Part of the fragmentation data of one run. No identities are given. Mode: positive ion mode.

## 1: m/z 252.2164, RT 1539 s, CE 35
104.019 (1%)
117.146 (2%)
151.181 (1%)
154.134 (1%)
173.927 (1%)
190.970 (1%)
207.128 (100%)
210.953 (38%)
216.088 (2%)
219.917 (2%)
224.241 (2%)
228.904 (7%)
233.866 (44%)
235.054 (6%)
236.031 (2%)
237.114 (3%)
243.026 (2%)

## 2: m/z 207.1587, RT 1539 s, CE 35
88.965 (18%)
100.850 (2%)
106.882 (2%)
119.074 (2%)
123.051 (1%)
132.975 (47%)
144.987 (32%)
148.986 (2%)
151.017 (100%)
161.017 (1%)
164.998 (2%)
165.926 (3%)
179.019 (1%)
189.082 (11%)
190.921 (5%)
192.008 (2%)

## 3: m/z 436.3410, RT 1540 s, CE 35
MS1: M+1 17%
150.157 (1%)
279.907 (6%)
283.236 (2%)
341.223 (1%)
391.161 (18%)
392.036 (100%)
392.973 (2%)
396.035 (1%)
401.236 (1%)
418.438 (6%)
419.723 (4%)
421.458 (6%)

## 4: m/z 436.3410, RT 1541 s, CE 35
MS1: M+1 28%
149.022 (2%)
260.104 (2%)
260.940 (1%)
278.700 (1%)
390.466 (16%)
391.075 (100%)
417.875 (1%)

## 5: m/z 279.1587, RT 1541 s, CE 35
90.958 (1%)
95.028 (3%)
148.974 (32%)
166.903 (4%)
201.080 (2%)
204.815 (100%)
207.077 (1%)
223.117 (2%)
232.958 (6%)
237.269 (1%)
237.878 (14%)
243.064 (2%)
250.839 (2%)
255.987 (1%)
261.087 (11%)
262.827 (2%)

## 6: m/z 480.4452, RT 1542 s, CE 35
198.144 (36%)
318.722 (14%)
410.802 (32%)
426.155 (17%)
434.082 (100%)
438.868 (25%)
443.209 (23%)
444.532 (19%)
452.921 (25%)
462.074 (45%)
462.801 (52%)
471.907 (22%)

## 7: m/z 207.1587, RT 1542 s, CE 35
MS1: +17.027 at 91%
89.027 (18%)
100.928 (2%)
119.120 (1%)
122.961 (2%)
133.003 (52%)
145.016 (27%)
151.057 (100%)
160.875 (1%)
163.052 (1%)
164.908 (1%)
165.841 (2%)
179.058 (1%)
189.195 (11%)
191.102 (3%)
192.089 (3%)

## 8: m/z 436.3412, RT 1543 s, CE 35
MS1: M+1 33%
148.996 (4%)
260.039 (1%)
260.743 (2%)
390.393 (16%)
391.076 (100%)
417.875 (4%)

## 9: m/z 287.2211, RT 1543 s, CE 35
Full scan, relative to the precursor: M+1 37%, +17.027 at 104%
99.030 (12%)
125.010 (14%)
163.020 (21%)
174.923 (28%)
199.163 (12%)
223.008 (24%)
224.878 (62%)
227.112 (12%)
245.040 (17%)
245.983 (26%)
253.219 (12%)
259.139 (9%)
265.702 (10%)
269.009 (100%)
270.022 (25%)
271.124 (89%)
272.057 (23%)
272.888 (15%)

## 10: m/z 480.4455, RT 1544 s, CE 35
314.985 (34%)
331.005 (25%)
380.004 (43%)
421.004 (42%)
433.946 (37%)
438.829 (28%)
461.992 (100%)
462.816 (46%)
471.494 (40%)

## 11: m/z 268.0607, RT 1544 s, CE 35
81.005 (15%)
94.857 (13%)
108.996 (6%)
185.115 (12%)
209.188 (9%)
211.213 (7%)
212.993 (8%)
221.884 (5%)
223.150 (33%)
225.251 (7%)
226.916 (45%)
235.828 (10%)
245.134 (13%)
247.890 (8%)
250.142 (100%)
251.119 (7%)
252.056 (10%)
252.938 (6%)

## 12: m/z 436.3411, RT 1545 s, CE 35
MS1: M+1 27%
148.979 (4%)
260.045 (2%)
260.776 (1%)
278.729 (3%)
390.382 (11%)
391.033 (100%)

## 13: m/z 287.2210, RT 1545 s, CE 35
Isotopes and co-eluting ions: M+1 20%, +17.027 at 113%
109.013 (9%)
160.988 (9%)
163.195 (16%)
174.926 (41%)
177.156 (16%)
198.972 (25%)
212.901 (11%)
215.078 (14%)
222.951 (21%)
225.003 (39%)
240.998 (15%)
244.987 (20%)
245.933 (12%)
259.129 (10%)
260.078 (10%)
269.116 (87%)
270.054 (36%)
271.015 (100%)

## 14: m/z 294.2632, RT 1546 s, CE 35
173.009 (2%)
249.093 (100%)
250.015 (2%)
252.845 (4%)
276.169 (4%)

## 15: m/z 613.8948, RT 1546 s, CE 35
331.032 (72%)
501.397 (19%)
509.863 (34%)
549.969 (42%)
567.358 (38%)
577.975 (23%)
595.746 (100%)
597.228 (35%)

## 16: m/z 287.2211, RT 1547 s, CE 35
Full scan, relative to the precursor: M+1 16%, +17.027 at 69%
134.947 (14%)
163.002 (20%)
174.838 (77%)
177.198 (16%)
187.048 (22%)
198.786 (35%)
215.197 (24%)
222.942 (55%)
224.927 (100%)
231.122 (38%)
241.143 (19%)
245.764 (56%)
259.230 (15%)
269.067 (78%)
269.983 (26%)
271.040 (97%)
271.909 (28%)
273.126 (39%)

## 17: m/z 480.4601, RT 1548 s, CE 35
352.006 (50%)
391.059 (100%)
394.960 (93%)
403.239 (28%)
424.697 (54%)
458.773 (97%)
463.271 (25%)

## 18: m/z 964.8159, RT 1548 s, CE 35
836.018 (75%)
928.184 (48%)
946.451 (100%)

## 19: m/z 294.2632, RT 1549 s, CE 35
173.212 (2%)
249.084 (100%)
252.886 (3%)
276.091 (4%)
277.010 (2%)
279.085 (1%)

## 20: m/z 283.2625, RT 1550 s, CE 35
95.023 (14%)
107.068 (4%)
108.962 (10%)
121.048 (10%)
123.045 (4%)
135.069 (20%)
136.934 (4%)
149.069 (13%)
151.141 (5%)
163.114 (5%)
169.107 (4%)
177.083 (6%)
227.114 (4%)
237.116 (5%)
241.214 (7%)
247.299 (38%)
265.122 (100%)
267.073 (10%)

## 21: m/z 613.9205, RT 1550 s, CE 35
271.190 (40%)
357.086 (88%)
554.038 (62%)
567.983 (42%)
596.035 (100%)
597.360 (13%)

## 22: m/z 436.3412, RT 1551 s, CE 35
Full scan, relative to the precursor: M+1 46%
148.988 (3%)
192.940 (1%)
230.886 (1%)
250.887 (3%)
280.309 (1%)
339.110 (3%)
356.229 (2%)
362.963 (2%)
381.041 (1%)
391.289 (18%)
392.143 (100%)
395.922 (1%)
418.796 (6%)

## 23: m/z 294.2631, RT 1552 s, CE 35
101.085 (1%)
172.795 (1%)
220.771 (1%)
230.986 (2%)
238.176 (1%)
248.976 (100%)
252.745 (1%)
276.097 (4%)
277.021 (2%)

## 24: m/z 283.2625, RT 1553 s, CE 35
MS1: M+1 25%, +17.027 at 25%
80.912 (7%)
82.885 (5%)
92.944 (5%)
95.029 (12%)
96.980 (5%)
109.059 (7%)
120.884 (13%)
135.067 (23%)
137.139 (4%)
149.090 (13%)
150.971 (5%)
154.978 (6%)
163.104 (10%)
237.034 (6%)
241.241 (9%)
247.269 (54%)
265.199 (100%)
267.138 (10%)

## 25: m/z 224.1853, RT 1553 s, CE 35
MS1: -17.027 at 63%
152.987 (2%)
153.953 (1%)
165.126 (4%)
177.815 (6%)
180.116 (2%)
181.842 (1%)
182.981 (79%)
204.169 (4%)
206.017 (5%)
207.067 (100%)
208.094 (22%)

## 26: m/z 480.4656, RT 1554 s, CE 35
285.172 (63%)
298.032 (49%)
421.023 (56%)
434.240 (37%)
439.007 (77%)
462.084 (76%)
463.255 (100%)

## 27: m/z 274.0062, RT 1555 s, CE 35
134.951 (7%)
137.099 (19%)
163.076 (46%)
169.187 (8%)
177.139 (38%)
203.189 (56%)
210.874 (20%)
214.978 (32%)
217.178 (46%)
227.911 (10%)
229.068 (22%)
232.870 (57%)
238.098 (24%)
243.075 (10%)
245.283 (22%)
255.178 (65%)
255.985 (43%)
256.990 (100%)

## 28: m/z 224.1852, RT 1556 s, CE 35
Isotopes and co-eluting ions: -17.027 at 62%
164.922 (5%)
172.184 (2%)
174.163 (2%)
178.042 (5%)
182.815 (84%)
200.851 (5%)
204.013 (4%)
206.008 (4%)
207.108 (100%)
207.962 (18%)
210.029 (1%)

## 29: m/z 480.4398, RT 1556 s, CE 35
306.300 (13%)
387.920 (18%)
421.963 (23%)
444.099 (13%)
456.536 (33%)
461.986 (100%)

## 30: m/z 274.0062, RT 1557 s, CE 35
161.037 (14%)
163.199 (16%)
164.150 (19%)
175.029 (18%)
177.101 (30%)
190.981 (13%)
201.143 (35%)
203.219 (87%)
204.237 (18%)
210.970 (29%)
230.152 (14%)
232.888 (91%)
246.281 (23%)
255.122 (74%)
256.106 (100%)
257.113 (39%)
258.901 (23%)
266.906 (16%)

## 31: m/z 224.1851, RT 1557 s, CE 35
164.984 (2%)
178.075 (6%)
179.923 (1%)
181.076 (1%)
182.820 (90%)
187.938 (1%)
200.807 (5%)
204.048 (3%)
206.964 (100%)
207.979 (26%)

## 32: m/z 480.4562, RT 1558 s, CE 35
388.118 (23%)
395.781 (11%)
435.244 (45%)
437.514 (12%)
438.753 (100%)
461.736 (70%)
462.477 (46%)
464.205 (12%)
465.004 (20%)

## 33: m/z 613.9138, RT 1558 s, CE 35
283.101 (32%)
483.186 (37%)
486.527 (35%)
532.510 (66%)
554.735 (49%)
595.941 (32%)
597.264 (100%)

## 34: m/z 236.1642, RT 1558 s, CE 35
151.122 (9%)
165.990 (100%)
179.961 (3%)
194.941 (1%)
221.101 (4%)

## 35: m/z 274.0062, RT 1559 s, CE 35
94.905 (23%)
120.932 (12%)
134.992 (42%)
149.041 (27%)
163.125 (23%)
164.142 (18%)
175.115 (16%)
200.889 (16%)
203.015 (60%)
215.256 (16%)
227.891 (26%)
228.996 (30%)
232.181 (48%)
232.892 (100%)
251.008 (16%)
255.146 (39%)
255.798 (76%)
259.235 (29%)

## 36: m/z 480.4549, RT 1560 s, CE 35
305.820 (46%)
380.215 (100%)
382.198 (74%)
408.977 (45%)
410.451 (72%)
420.355 (62%)
462.217 (95%)

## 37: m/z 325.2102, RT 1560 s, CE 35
212.105 (1%)
213.034 (2%)
268.137 (51%)
269.226 (100%)
279.087 (2%)
280.098 (3%)
282.986 (3%)
307.125 (3%)

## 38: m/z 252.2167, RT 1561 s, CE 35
103.942 (5%)
120.107 (4%)
124.023 (2%)
136.049 (16%)
151.051 (5%)
181.829 (4%)
188.948 (9%)
196.080 (3%)
208.084 (3%)
209.067 (6%)
211.018 (85%)
211.838 (2%)
217.143 (5%)
223.937 (6%)
228.805 (10%)
233.911 (100%)
236.085 (22%)
236.926 (18%)

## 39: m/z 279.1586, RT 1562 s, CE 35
94.978 (2%)
109.013 (1%)
120.947 (1%)
146.920 (2%)
149.013 (33%)
166.970 (4%)
203.030 (3%)
204.882 (100%)
209.132 (2%)
223.110 (2%)
233.024 (9%)
235.225 (1%)
237.863 (30%)
243.282 (9%)
251.108 (5%)
260.710 (10%)
261.317 (5%)
263.125 (2%)

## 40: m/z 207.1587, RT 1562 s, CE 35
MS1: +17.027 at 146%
88.975 (27%)
100.966 (2%)
107.131 (1%)
118.951 (2%)
123.098 (2%)
133.053 (44%)
134.902 (2%)
137.018 (1%)
144.985 (31%)
146.938 (2%)
151.069 (100%)
163.117 (1%)
165.060 (2%)
165.985 (2%)
179.193 (2%)
189.061 (11%)
191.000 (2%)

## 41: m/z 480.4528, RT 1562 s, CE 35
195.138 (40%)
281.956 (11%)
306.083 (39%)
426.153 (26%)
434.186 (25%)
434.861 (13%)
438.653 (19%)
439.302 (22%)
462.015 (100%)
462.739 (28%)
463.894 (49%)

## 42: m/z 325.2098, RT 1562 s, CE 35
212.131 (2%)
213.124 (2%)
268.134 (37%)
269.200 (100%)
279.144 (3%)
280.034 (2%)
282.879 (2%)
283.892 (1%)
307.070 (2%)

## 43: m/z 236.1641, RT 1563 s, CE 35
122.078 (1%)
151.100 (11%)
165.995 (100%)
180.122 (2%)
194.994 (2%)
218.121 (2%)
221.259 (3%)

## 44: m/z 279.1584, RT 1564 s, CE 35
95.020 (4%)
149.024 (32%)
166.944 (4%)
200.989 (3%)
204.766 (100%)
221.186 (4%)
222.984 (2%)
232.988 (4%)
235.015 (4%)
235.977 (1%)
237.862 (23%)
243.082 (1%)
247.091 (1%)
261.263 (7%)
262.870 (2%)

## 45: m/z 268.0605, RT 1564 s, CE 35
80.969 (4%)
122.955 (7%)
125.139 (7%)
141.023 (4%)
195.185 (10%)
210.989 (5%)
221.875 (7%)
222.998 (36%)
224.072 (9%)
225.148 (8%)
226.971 (39%)
231.122 (10%)
239.812 (5%)
244.927 (10%)
249.105 (9%)
250.082 (100%)
251.050 (33%)
252.955 (15%)

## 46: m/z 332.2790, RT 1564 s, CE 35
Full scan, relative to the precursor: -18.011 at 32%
141.069 (7%)
172.065 (19%)
198.146 (4%)
213.251 (11%)
255.952 (20%)
260.157 (17%)
273.044 (17%)
276.209 (7%)
285.986 (8%)
287.103 (44%)
290.975 (41%)
291.787 (15%)
297.224 (6%)
302.828 (6%)
304.297 (12%)
313.902 (100%)
314.973 (24%)
316.780 (47%)

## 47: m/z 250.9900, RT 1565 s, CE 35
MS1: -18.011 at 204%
117.080 (6%)
137.127 (2%)
172.978 (1%)
174.991 (4%)
180.103 (2%)
190.971 (3%)
193.095 (4%)
194.949 (3%)
205.025 (5%)
208.946 (2%)
210.041 (6%)
215.174 (2%)
218.771 (2%)
222.890 (1%)
227.740 (3%)
232.956 (100%)
234.938 (6%)
235.853 (3%)

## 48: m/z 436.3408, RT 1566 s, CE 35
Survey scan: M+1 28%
149.026 (3%)
278.951 (2%)
390.972 (100%)
391.699 (2%)

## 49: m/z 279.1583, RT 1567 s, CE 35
123.014 (2%)
133.047 (2%)
146.995 (1%)
148.972 (32%)
164.969 (2%)
166.987 (10%)
201.181 (3%)
204.209 (13%)
204.980 (100%)
220.929 (2%)
222.882 (4%)
232.897 (2%)
237.055 (3%)
237.747 (24%)
243.167 (5%)
251.168 (2%)
261.117 (11%)
264.071 (2%)

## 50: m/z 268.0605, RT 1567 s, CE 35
82.948 (13%)
94.991 (7%)
108.864 (17%)
122.887 (20%)
136.001 (8%)
193.165 (7%)
197.141 (9%)
203.251 (5%)
212.040 (10%)
222.084 (9%)
223.211 (14%)
226.954 (81%)
239.892 (8%)
249.214 (36%)
250.150 (100%)
251.166 (21%)
251.951 (15%)
253.009 (15%)

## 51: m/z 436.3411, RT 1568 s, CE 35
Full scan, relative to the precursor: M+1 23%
149.083 (2%)
279.061 (3%)
390.954 (100%)
419.065 (1%)

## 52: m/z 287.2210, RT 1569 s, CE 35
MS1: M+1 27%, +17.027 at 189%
110.915 (16%)
124.885 (14%)
175.030 (41%)
187.125 (9%)
189.245 (10%)
190.949 (10%)
199.211 (33%)
222.933 (15%)
224.880 (39%)
227.135 (25%)
243.160 (7%)
246.016 (27%)
250.973 (9%)
258.889 (18%)
269.143 (68%)
270.087 (25%)
270.994 (100%)
272.997 (14%)

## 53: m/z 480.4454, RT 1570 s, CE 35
364.987 (11%)
376.870 (14%)
406.054 (16%)
421.124 (42%)
434.147 (100%)
438.945 (12%)
439.909 (38%)
459.428 (22%)
460.875 (7%)
462.014 (31%)
463.277 (12%)
466.185 (17%)

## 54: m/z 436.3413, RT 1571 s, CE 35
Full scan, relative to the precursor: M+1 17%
148.977 (2%)
278.988 (4%)
390.044 (2%)
390.955 (100%)

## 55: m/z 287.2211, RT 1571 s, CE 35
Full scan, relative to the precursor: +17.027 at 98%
110.930 (18%)
162.891 (16%)
174.856 (65%)
187.140 (23%)
188.974 (20%)
199.064 (23%)
203.099 (21%)
222.981 (18%)
224.925 (81%)
231.157 (21%)
241.079 (33%)
245.073 (17%)
246.083 (30%)
259.239 (33%)
269.192 (75%)
270.032 (27%)
270.950 (100%)
273.000 (40%)

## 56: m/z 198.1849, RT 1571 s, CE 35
69.024 (40%)
72.066 (17%)
78.982 (16%)
80.944 (44%)
82.953 (100%)
86.041 (19%)
93.021 (33%)
94.963 (56%)
96.971 (78%)
100.015 (23%)
107.056 (56%)
111.013 (30%)
114.067 (34%)
120.989 (50%)
125.047 (19%)
128.139 (30%)
156.135 (17%)
180.159 (20%)

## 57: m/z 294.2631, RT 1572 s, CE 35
173.138 (2%)
248.989 (100%)
251.055 (1%)
253.010 (2%)
253.863 (2%)
266.095 (2%)
270.972 (1%)
275.963 (6%)

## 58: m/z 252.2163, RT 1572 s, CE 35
87.938 (2%)
136.031 (2%)
151.118 (4%)
175.884 (2%)
192.002 (2%)
195.880 (4%)
205.994 (2%)
207.097 (92%)
210.937 (24%)
216.105 (2%)
216.852 (2%)
220.036 (1%)
225.055 (2%)
228.764 (5%)
233.949 (100%)
235.113 (4%)
236.097 (4%)
237.036 (2%)

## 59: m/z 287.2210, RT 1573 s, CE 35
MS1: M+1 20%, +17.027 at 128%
124.983 (9%)
129.971 (8%)
161.136 (9%)
174.996 (50%)
189.090 (9%)
217.169 (18%)
223.037 (18%)
225.092 (43%)
228.970 (10%)
231.097 (15%)
240.977 (8%)
245.914 (67%)
255.280 (8%)
256.803 (15%)
269.151 (100%)
270.030 (21%)
270.879 (77%)
271.991 (12%)

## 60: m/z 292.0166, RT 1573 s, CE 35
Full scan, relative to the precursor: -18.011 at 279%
96.011 (6%)
114.850 (5%)
180.973 (4%)
189.154 (9%)
215.131 (9%)
220.014 (9%)
233.851 (9%)
235.077 (5%)
238.095 (7%)
245.154 (7%)
246.014 (41%)
247.213 (24%)
250.889 (100%)
263.981 (6%)
265.757 (10%)
274.172 (9%)
275.738 (6%)
277.049 (13%)

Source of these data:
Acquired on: LTQ-FT (Thermo Fisher Scientific)
This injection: blank injection
Data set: LC-MS analysis of parsley
